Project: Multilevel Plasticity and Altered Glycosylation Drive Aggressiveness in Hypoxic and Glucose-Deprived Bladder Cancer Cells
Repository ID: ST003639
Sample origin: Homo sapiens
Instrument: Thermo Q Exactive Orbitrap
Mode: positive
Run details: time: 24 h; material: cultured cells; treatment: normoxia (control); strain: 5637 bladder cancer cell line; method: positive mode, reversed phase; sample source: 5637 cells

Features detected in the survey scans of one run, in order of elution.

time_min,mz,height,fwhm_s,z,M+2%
11.19,481.4597,6.6e4,86,-,-
11.19,583.5452,6.0e4,48,-,-
11.19,154.1227,5.6e4,41,-,-
11.24,147.0917,9.5e4,365,-,-
11.24,637.5356,7.3e4,117,-,-
11.24,103.0951,5.5e4,9,-,-
11.24,431.3515,4.8e4,9,-,-
11.26,152.0329,3.6e5,314,-,-
11.26,165.0562,1.3e5,312,-,-
11.26,608.4930,9.2e4,305,-,-
11.28,621.5046,1.4e5,304,-,-
11.28,130.0434,8.3e4,255,-,-
11.28,85.0848,7.1e4,51,-,-
11.28,121.0651,6.5e4,36,-,-
11.28,174.0665,4.9e4,27,-,-
11.30,136.0383,2.7e5,21,-,-
11.30,123.0918,2.0e5,328,-,-
11.30,623.5202,1.2e5,305,-,-
11.30,150.0861,6.3e4,20,-,-
11.30,214.1261,5.7e4,28,-,-
11.33,136.0613,2.2e5,47,-,-
11.33,591.4578,7.2e4,62,-,-
11.33,150.0309,5.4e4,126,-,-
11.33,834.5975,5.0e4,32,-,-
11.33,189.1102,4.7e4,27,-,-
11.33,149.1326,4.4e4,9,-,-
11.35,519.4581,7.5e4,316,-,-
11.35,139.0611,5.5e4,79,-,-
11.35,130.1643,4.5e4,9,-,-
11.37,170.0964,2.4e5,318,-,-
11.37,607.4895,1.9e5,313,-,-
11.37,524.4938,1.8e5,239,-,-
11.37,547.5447,1.6e5,304,-,-
11.37,512.4757,6.6e4,41,-,-
11.37,134.0603,5.5e4,32,-,-
11.37,130.1985,5.3e4,17,-,-
11.39,611.5207,2.3e5,304,-,-
11.39,109.0764,1.4e5,326,-,-
11.39,519.5131,1.0e5,189,-,-
11.39,522.5322,7.3e4,298,-,-
